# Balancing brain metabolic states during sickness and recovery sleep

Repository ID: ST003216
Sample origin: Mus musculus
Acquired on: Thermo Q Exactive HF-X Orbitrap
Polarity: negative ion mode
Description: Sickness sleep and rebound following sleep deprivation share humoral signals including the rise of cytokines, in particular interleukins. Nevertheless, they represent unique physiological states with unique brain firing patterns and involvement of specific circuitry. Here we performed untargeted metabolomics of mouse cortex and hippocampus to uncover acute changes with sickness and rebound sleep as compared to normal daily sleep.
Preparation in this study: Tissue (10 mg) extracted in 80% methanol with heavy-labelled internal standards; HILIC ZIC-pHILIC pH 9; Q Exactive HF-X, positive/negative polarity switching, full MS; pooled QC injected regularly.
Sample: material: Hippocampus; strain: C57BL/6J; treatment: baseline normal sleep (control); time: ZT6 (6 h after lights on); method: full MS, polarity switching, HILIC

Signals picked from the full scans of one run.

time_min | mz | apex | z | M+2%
6.42 | 84.0090 | 1.2e6 | - | -
6.42 | 76.9700 | 9.7e5 | - | -
6.42 | 383.0465 | 3.4e5 | - | -
6.44 | 138.0195 | 3.5e6 | - | -
6.44 | 143.1076 | 3.2e6 | - | -
6.44 | 147.0297 | 1.6e6 | - | -
6.44 | 95.9801 | 1.0e6 | - | -
6.44 | 170.9967 | 6.4e5 | - | -
6.48 | 87.0087 | 9.9e5 | - | -
6.48 | 174.9565 | 9.2e5 | - | -
6.48 | 123.9019 | 3.2e5 | - | -
6.50 | 219.1752 | 3.1e6 | - | -
6.50 | 137.1044 | 2.5e6 | - | -
6.50 | 163.0611 | 1.6e6 | 1 | -
6.50 | 96.9773 | 6.3e5 | - | -
6.52 | 148.0437 | 3.2e6 | - | -
6.53 | 154.0575 | 4.2e6 | - | -
6.53 | 129.0920 | 2.3e6 | - | -
6.53 | 98.9668 | 1.5e6 | - | -
6.53 | 136.0402 | 3.4e5 | - | -
6.55 | 138.0195 | 3.6e6 | - | -
6.55 | 166.9935 | 9.3e5 | - | -
6.55 | 390.1340 | 8.0e5 | 1 | -
6.55 | 350.1090 | 4.2e5 | - | -
6.55 | 226.0123 | 3.6e5 | - | -
6.57 | 135.0297 | 2.7e6 | - | -
6.57 | 147.0297 | 1.6e6 | - | -
6.57 | 105.0192 | 4.2e5 | - | -
6.59 | 210.9827 | 7.1e5 | - | -
6.63 | 222.0981 | 6.4e5 | 1 | -
6.65 | 196.0647 | 1.2e6 | - | -
6.67 | 147.0297 | 1.7e6 | - | -
6.67 | 210.9826 | 1.1e6 | - | -
6.67 | 142.9984 | 6.8e5 | - | -
6.69 | 372.9704 | 1.1e6 | - | -
6.69 | 258.0746 | 6.2e5 | 1 | 39
6.70 | 135.0297 | 3.5e6 | - | -
6.70 | 246.0570 | 3.1e6 | - | -
6.70 | 166.9935 | 8.7e5 | - | -
6.70 | 197.8077 | 3.5e5 | - | -
6.72 | 134.8945 | 9.5e5 | - | -
6.72 | 165.0191 | 8.5e5 | - | -
6.74 | 92.9279 | 6.0e5 | - | -
6.76 | 173.0565 | 8.1e5 | 1 | -
6.78 | 210.9826 | 1.9e6 | - | -
6.78 | 111.0086 | 1.2e6 | - | -
6.78 | 84.0090 | 1.2e6 | - | -
6.78 | 489.2386 | 4.0e5 | 1 | -
6.80 | 196.0647 | 2.2e6 | - | -
6.80 | 142.9984 | 1.1e6 | 1 | -
6.84 | 197.8077 | 4.1e5 | - | -
6.87 | 121.0293 | 3.9e6 | - | -
6.87 | 203.0825 | 2.5e6 | 1 | 8
6.87 | 242.0781 | 1.9e6 | 1 | -
6.87 | 174.9564 | 1.5e6 | - | -
6.87 | 142.9984 | 1.3e6 | - | -
6.87 | 134.8945 | 8.6e5 | - | -
6.89 | 93.0345 | 3.3e6 | - | -
6.89 | 278.0546 | 1.4e6 | 1 | 32
6.89 | 92.9279 | 1.2e6 | - | -
6.89 | 209.0300 | 8.8e5 | - | -
6.89 | 187.0974 | 6.1e5 | - | -
6.91 | 219.1752 | 2.9e6 | - | -
6.91 | 111.0086 | 1.3e6 | - | -
6.91 | 189.0039 | 8.4e5 | - | -
6.91 | 336.8981 | 3.8e5 | - | -
6.93 | 196.0647 | 2.8e6 | - | -
6.93 | 147.0297 | 2.8e6 | - | -
6.93 | 99.0086 | 9.1e5 | - | -
6.93 | 178.0541 | 5.8e5 | - | -
6.93 | 247.0603 | 4.6e5 | - | -
6.95 | 208.9344 | 4.4e6 | - | -
6.95 | 243.0620 | 3.2e6 | 1 | -
6.95 | 256.0592 | 2.2e6 | 1 | 32
6.95 | 87.0087 | 1.7e6 | - | -
6.95 | 330.9186 | 1.0e6 | 1 | -
6.95 | 94.9901 | 4.2e5 | - | -
6.95 | 153.0304 | 3.9e5 | - | -
6.97 | 89.0243 | 2.0e6 | - | -
6.97 | 294.9931 | 1.6e6 | 1 | -
6.97 | 96.9769 | 7.1e5 | - | -
6.97 | 258.0748 | 4.5e5 | - | -
6.97 | 98.9737 | 4.2e5 | - | -
6.97 | 433.1935 | 3.1e5 | - | -
6.99 | 314.9051 | 4.3e5 | - | -
6.99 | 276.9313 | 3.7e5 | - | -
6.99 | 280.0685 | 3.6e5 | - | -
7.00 | 332.9156 | 4.8e5 | - | -
7.02 | 87.0450 | 2.7e6 | - | -
7.02 | 174.9564 | 1.6e6 | - | -
7.04 | 142.9984 | 1.6e6 | - | -
7.04 | 239.0034 | 8.4e5 | - | -
7.06 | 316.9805 | 3.5e5 | - | -
7.08 | 87.0086 | 1.9e6 | - | -
7.08 | 99.0085 | 8.9e5 | - | -
7.08 | 189.0403 | 7.1e5 | - | -
7.08 | 212.0232 | 6.1e5 | - | -
7.10 | 187.0376 | 9.5e5 | - | -
7.10 | 269.0543 | 7.1e5 | 1 | 45
7.10 | 98.9737 | 4.7e5 | - | -
7.10 | 158.0456 | 4.0e5 | - | -
7.12 | 181.0287 | 2.3e6 | 1 | 5
7.12 | 85.0294 | 1.0e6 | - | -
7.12 | 96.9618 | 6.9e5 | - | -
7.12 | 211.0392 | 4.4e5 | - | -
7.14 | 121.0293 | 3.2e6 | - | -
7.14 | 132.0300 | 5.3e5 | - | -
7.14 | 132.9541 | 4.5e5 | - | -
7.15 | 147.0297 | 3.6e6 | - | -
7.15 | 252.0657 | 2.1e6 | 1 | 5
7.15 | 226.0122 | 1.8e6 | 1 | 40
7.15 | 227.9996 | 1.5e6 | - | -
7.15 | 72.9430 | 1.4e6 | - | -
7.17 | 122.0853 | 4.0e6 | - | -
7.17 | 142.9984 | 2.4e6 | 1 | -
7.17 | 210.9314 | 2.3e6 | - | -
7.17 | 145.0140 | 1.2e6 | - | -
7.17 | 130.9571 | 1.1e6 | - | -
7.17 | 188.0926 | 3.8e5 | - | -
7.17 | 228.9998 | 3.7e5 | - | -
7.17 | 161.0090 | 3.1e5 | - | -
7.19 | 196.0647 | 3.1e6 | 1 | -
7.19 | 215.0326 | 1.7e6 | 1 | 32
7.19 | 111.0086 | 1.6e6 | - | -
7.19 | 258.9208 | 8.0e5 | - | -
7.19 | 286.9117 | 7.6e5 | - | -
7.19 | 242.0798 | 7.5e5 | - | -
7.19 | 151.0609 | 7.2e5 | - | -
7.19 | 185.0220 | 7.1e5 | - | -
7.19 | 198.9541 | 5.4e5 | - | -
7.19 | 293.9969 | 4.0e5 | - | -
7.19 | 192.0875 | 3.1e5 | - | -
7.21 | 187.0377 | 3.6e6 | 1 | 30
7.21 | 121.0293 | 3.1e6 | - | -
7.21 | 248.0540 | 2.3e6 | 1 | -
7.21 | 70.9460 | 2.0e6 | - | -
7.21 | 255.0347 | 1.3e6 | - | -
7.21 | 312.9081 | 9.6e5 | - | -
7.21 | 101.0242 | 9.3e5 | 1 | -
7.21 | 132.8677 | 5.4e5 | - | -
7.21 | 288.9087 | 4.3e5 | - | -
7.21 | 94.9902 | 3.8e5 | - | -
7.21 | 132.9461 | 3.8e5 | - | -
7.21 | 254.0383 | 3.1e5 | - | -
7.21 | 108.9018 | 3.1e5 | - | -
7.23 | 92.9279 | 1.7e6 | - | -
7.23 | 333.0953 | 1.6e6 | 1 | -
7.23 | 134.8945 | 1.2e6 | - | -
7.23 | 94.9250 | 1.1e6 | - | -
7.23 | 78.9590 | 6.2e5 | - | -
7.23 | 174.8986 | 6.1e5 | - | -
7.23 | 232.9244 | 6.0e5 | - | -
7.23 | 172.9006 | 6.0e5 | - | -
7.23 | 209.9340 | 5.4e5 | - | -
7.23 | 252.9413 | 3.9e5 | - | -
7.23 | 134.8646 | 3.8e5 | - | -
7.25 | 210.9827 | 2.6e6 | - | -
7.25 | 142.9984 | 2.5e6 | 1 | -
7.25 | 87.0087 | 2.2e6 | - | -
7.25 | 111.0086 | 1.8e6 | - | -
7.25 | 117.0192 | 9.3e5 | - | -
7.25 | 136.8915 | 3.5e5 | - | -
7.27 | 145.0141 | 1.7e6 | 1 | -
7.27 | 114.0558 | 1.1e6 | - | -
7.27 | 99.0086 | 1.1e6 | - | -
7.29 | 287.0519 | 2.0e6 | 1 | -
7.29 | 152.9957 | 8.7e5 | - | -
7.30 | 120.0697 | 2.3e6 | - | -
7.30 | 111.0199 | 1.2e6 | - | -
7.30 | 85.0294 | 1.1e6 | - | -
7.30 | 132.0566 | 4.2e5 | - | -
7.32 | 114.0559 | 4.2e6 | 1 | -
7.32 | 138.0195 | 3.4e6 | - | -
7.32 | 129.0920 | 2.2e6 | - | -
7.32 | 95.9801 | 9.0e5 | - | -
7.34 | 121.0294 | 3.8e6 | - | -
7.34 | 143.1076 | 2.9e6 | - | -
7.34 | 84.0090 | 1.3e6 | - | -
7.34 | 76.9700 | 8.2e5 | - | -
7.36 | 91.0220 | 4.7e6 | - | -
7.36 | 93.0345 | 3.6e6 | - | -
7.36 | 120.0697 | 2.9e6 | - | -
7.38 | 211.0010 | 4.8e5 | - | -
7.38 | 327.0567 | 3.3e5 | - | -
7.38 | 316.9806 | 3.2e5 | - | -
7.42 | 147.0298 | 3.4e6 | - | -
7.42 | 165.0404 | 2.2e6 | - | -
7.42 | 139.9844 | 2.1e6 | - | -
7.42 | 85.0294 | 1.0e6 | - | -
7.42 | 123.9019 | 3.9e5 | - | -
7.44 | 112.0515 | 9.0e5 | 1 | -
7.44 | 96.9773 | 6.5e5 | - | -
7.46 | 87.0451 | 3.1e6 | - | -
7.46 | 172.9577 | 7.6e5 | - | -
7.47 | 93.0345 | 3.8e6 | - | -
7.47 | 211.0011 | 3.7e6 | 1 | 2
7.47 | 76.9700 | 8.8e5 | - | -
7.47 | 94.9901 | 7.1e5 | - | -
7.49 | 91.0220 | 4.8e6 | - | -
7.49 | 157.1232 | 4.0e6 | - | -
7.49 | 166.9935 | 1.1e6 | - | -
7.49 | 156.9459 | 5.8e5 | - | -
7.51 | 85.0294 | 1.1e6 | - | -
7.51 | 197.0218 | 1.0e6 | - | -
7.53 | 121.0293 | 4.0e6 | - | -
7.55 | 84.0090 | 1.2e6 | - | -
7.55 | 165.0192 | 1.1e6 | 1 | 87
7.57 | 147.0297 | 4.2e6 | - | -
7.57 | 197.0218 | 2.0e6 | 1 | -
7.57 | 111.0086 | 2.0e6 | - | -
7.59 | 143.1075 | 3.0e6 | - | -
7.59 | 167.0208 | 2.6e6 | 1 | -
7.59 | 129.0919 | 2.3e6 | - | -
7.59 | 95.9800 | 9.8e5 | - | -
7.59 | 361.0069 | 3.4e5 | - | -
7.59 | 391.5711 | 3.1e5 | - | -
7.61 | 282.0841 | 2.0e6 | 1 | -
7.61 | 84.0090 | 1.3e6 | - | -
7.61 | 185.0123 | 9.9e5 | - | -
7.64 | 115.0763 | 4.7e6 | - | -
7.64 | 138.0195 | 3.8e6 | - | -
7.64 | 179.0559 | 6.2e5 | - | -
7.64 | 160.0977 | 4.6e5 | - | -
7.66 | 87.0087 | 3.1e6 | - | -
7.66 | 159.0773 | 5.2e5 | - | -
7.68 | 101.0243 | 1.8e6 | 1 | -
7.68 | 134.0470 | 3.8e5 | - | -
7.70 | 222.0981 | 3.8e6 | 1 | -
7.70 | 111.0086 | 2.0e6 | - | -
7.70 | 173.0089 | 1.3e6 | - | -
7.70 | 112.0515 | 9.4e5 | - | -
7.70 | 78.9590 | 6.1e5 | - | -
7.70 | 160.0977 | 5.3e5 | - | -
7.70 | 307.0668 | 3.2e5 | - | -
7.72 | 219.1752 | 3.3e6 | - | -
7.72 | 87.0450 | 3.1e6 | - | -
7.72 | 142.9984 | 1.3e6 | 1 | -
7.72 | 341.1714 | 1.1e6 | 1 | -
7.72 | 166.9935 | 1.0e6 | - | -
7.72 | 343.1782 | 5.4e5 | 1 | -
7.72 | 437.0698 | 4.7e5 | 1 | -
7.74 | 73.0294 | 2.0e6 | - | -
7.74 | 159.0773 | 2.0e6 | 1 | -
7.74 | 351.1987 | 7.7e5 | - | -
7.74 | 391.1542 | 7.4e5 | 1 | 30
7.76 | 84.0090 | 1.4e6 | - | -
7.76 | 189.0903 | 6.8e5 | - | -
7.76 | 254.0152 | 5.2e5 | - | -
7.76 | 393.1608 | 4.1e5 | 1 | 27
7.76 | 94.9899 | 3.5e5 | - | -
7.77 | 96.9695 | 3.4e6 | - | -
7.77 | 208.9857 | 4.5e5 | - | -
7.77 | 123.9019 | 3.9e5 | - | -
7.79 | 156.9459 | 7.8e5 | - | -
7.79 | 401.1813 | 5.9e5 | - | -
7.81 | 142.9984 | 1.0e6 | - | -
7.81 | 95.9800 | 8.9e5 | - | -
7.83 | 91.0220 | 4.6e6 | - | -
7.87 | 115.0763 | 4.5e6 | - | -
7.87 | 87.0087 | 4.1e6 | - | -
7.87 | 87.0450 | 3.1e6 | - | -
7.89 | 195.0508 | 2.6e6 | 1 | -
7.91 | 157.0365 | 1.3e6 | - | -
7.98 | 181.0716 | 4.8e6 | 1 | -
7.98 | 138.0195 | 3.6e6 | - | -
7.98 | 85.0294 | 1.3e6 | - | -
7.98 | 78.9590 | 5.7e5 | - | -
8.00 | 96.9695 | 2.7e6 | - | -
8.00 | 73.0294 | 1.8e6 | - | -
8.00 | 173.0929 | 1.5e6 | 1 | -
8.02 | 383.0465 | 1.5e6 | 1 | -
8.02 | 401.0569 | 1.2e6 | - | -
8.02 | 83.0138 | 4.3e5 | - | -
8.02 | 381.0308 | 3.1e5 | - | -
8.04 | 115.0763 | 4.6e6 | - | -
8.04 | 95.9800 | 9.0e5 | - | -
8.06 | 348.0868 | 4.3e5 | 1 | -
8.10 | 84.0090 | 1.5e6 | - | -
8.10 | 500.1256 | 1.0e6 | 1 | -
8.10 | 617.2048 | 8.6e5 | 1 | 8
8.10 | 76.9700 | 8.0e5 | - | -
8.10 | 519.1862 | 4.2e5 | 1 | -
8.10 | 170.0457 | 4.2e5 | - | -
8.10 | 490.0496 | 3.1e5 | 1 | -
8.11 | 226.9963 | 1.7e6 | 1 | 31
8.11 | 290.0880 | 1.4e6 | 1 | -
8.11 | 116.9284 | 6.9e5 | - | -
8.11 | 518.1361 | 4.4e5 | 1 | -
8.11 | 320.0918 | 4.4e5 | 1 | -
8.11 | 194.9056 | 3.3e5 | - | -
8.11 | 107.0362 | 3.1e5 | - | -
8.13 | 174.0168 | 2.5e6 | - | -
8.15 | 165.0403 | 3.2e6 | 1 | -
8.17 | 121.0293 | 3.9e6 | - | -
8.17 | 101.0243 | 1.2e6 | - | -
8.17 | 145.0141 | 1.1e6 | 1 | 6
8.17 | 112.0515 | 1.1e6 | - | -
8.17 | 94.9902 | 4.4e5 | - | -
8.17 | 333.0495 | 4.0e5 | - | -
8.17 | 347.1027 | 3.9e5 | - | -
8.17 | 134.0470 | 3.5e5 | - | -
8.19 | 142.9984 | 8.8e5 | - | -
8.19 | 78.9590 | 5.3e5 | - | -
8.21 | 85.0294 | 1.3e6 | - | -
8.21 | 190.0356 | 1.0e6 | - | -
8.21 | 76.9700 | 8.1e5 | - | -
8.23 | 111.0086 | 3.2e6 | - | -
8.23 | 96.9695 | 2.3e6 | - | -
8.25 | 143.1075 | 2.9e6 | - | -
8.25 | 95.9800 | 8.3e5 | - | -
8.26 | 174.9565 | 3.3e6 | - | -
8.26 | 209.0301 | 2.6e6 | - | -
8.26 | 356.9755 | 4.0e5 | - | -
8.28 | 73.0294 | 1.9e6 | - | -
8.28 | 112.9878 | 1.1e6 | 1 | -
8.28 | 365.0357 | 8.8e5 | - | -
8.28 | 234.9232 | 5.3e5 | - | -
8.28 | 102.0195 | 4.8e5 | - | -
8.30 | 111.0086 | 2.5e6 | - | -
8.30 | 80.9746 | 4.9e5 | - | -
8.30 | 135.0450 | 3.7e5 | - | -
8.32 | 348.9326 | 1.0e6 | - | -
8.32 | 386.1124 | 7.2e5 | - | -
8.32 | 423.0949 | 6.9e5 | 1 | -
8.32 | 372.0306 | 5.1e5 | - | -
8.34 | 87.0450 | 3.1e6 | - | -
8.34 | 373.0385 | 2.3e6 | 1 | 60
8.34 | 71.0137 | 8.7e5 | - | -
8.34 | 350.9306 | 8.2e5 | - | -
8.34 | 234.9913 | 5.4e5 | - | -
8.34 | 263.0704 | 4.2e5 | - | -
8.34 | 285.5360 | 4.0e5 | - | -
8.34 | 288.1199 | 3.5e5 | - | -
8.34 | 393.0129 | 3.5e5 | - | -
8.34 | 389.0126 | 3.4e5 | - | -
8.34 | 362.1025 | 3.2e5 | - | -
8.36 | 175.0200 | 4.3e6 | 1 | -
8.36 | 175.0056 | 4.0e6 | - | -
8.36 | 174.9569 | 3.4e6 | - | -
8.36 | 253.0019 | 1.6e6 | - | -
8.36 | 156.9459 | 1.4e6 | - | -
8.36 | 393.0479 | 1.2e6 | - | -
8.36 | 175.0160 | 8.0e5 | - | -
8.36 | 113.0242 | 6.8e5 | - | -
8.36 | 257.0065 | 4.4e5 | - | -
8.36 | 127.0034 | 4.2e5 | - | -
8.38 | 358.0460 | 3.9e6 | 1 | 46
8.38 | 219.1752 | 3.3e6 | - | -
8.38 | 350.0487 | 1.7e6 | - | -
8.38 | 572.0799 | 1.0e6 | - | -
8.38 | 322.0209 | 7.2e5 | - | -
8.38 | 437.0194 | 6.2e5 | - | -
8.38 | 278.9982 | 5.5e5 | - | -
8.38 | 201.0210 | 5.0e5 | - | -
8.38 | 321.0132 | 4.3e5 | - | -
8.38 | 175.7011 | 3.2e5 | - | -
8.39 | 335.0949 | 1.3e6 | - | -
8.39 | 421.0792 | 9.7e5 | - | -
8.39 | 174.3521 | 5.1e5 | - | -
8.39 | 392.0515 | 3.6e5 | - | -
8.39 | 207.0144 | 3.1e5 | - | -
8.39 | 391.0323 | 3.1e5 | - | -
8.41 | 121.0294 | 4.2e6 | - | -
8.41 | 271.0037 | 2.0e6 | - | -
8.41 | 123.0613 | 1.5e6 | - | -
8.41 | 135.0297 | 1.4e6 | - | -
8.41 | 299.0534 | 6.3e5 | - | -
8.41 | 123.9954 | 5.9e5 | - | -
8.43 | 143.1075 | 3.1e6 | - | -
8.43 | 79.9572 | 2.7e6 | - | -
8.43 | 175.0417 | 1.9e6 | 1 | -
8.43 | 175.0314 | 1.4e6 | - | -
8.43 | 175.0448 | 1.3e6 | - | -
8.43 | 239.1148 | 3.1e5 | - | -
8.45 | 76.9699 | 8.2e5 | - | -
8.45 | 78.9589 | 7.2e5 | - | -
8.45 | 403.5554 | 5.1e5 | - | -
8.47 | 138.0194 | 3.7e6 | - | -
8.47 | 93.0344 | 3.6e6 | - | -
8.47 | 256.0953 | 2.4e6 | - | -
8.47 | 171.1389 | 1.4e6 | - | -
8.47 | 81.9529 | 3.7e5 | - | -
8.47 | 94.9902 | 3.3e5 | - | -
8.49 | 123.9955 | 3.2e6 | 1 | -
8.49 | 87.0450 | 3.1e6 | - | -
8.49 | 254.6976 | 6.3e5 | - | -
8.51 | 124.0191 | 3.7e6 | - | -
8.51 | 123.9832 | 8.2e5 | - | -
8.51 | 106.9807 | 7.9e5 | - | -
8.51 | 127.0060 | 6.6e5 | - | -
8.51 | 124.0210 | 4.6e5 | - | -
8.51 | 250.0206 | 4.4e5 | - | -
8.53 | 101.0607 | 3.9e6 | - | -
8.53 | 124.0106 | 3.1e6 | - | -
8.53 | 749.0812 | 8.9e5 | - | -
8.53 | 874.0962 | 5.7e5 | - | -
8.54 | 111.9471 | 2.3e6 | - | -
8.54 | 624.0662 | 1.4e6 | 1 | 27
8.54 | 250.0213 | 7.3e5 | - | -
8.54 | 756.1546 | 5.4e5 | - | -
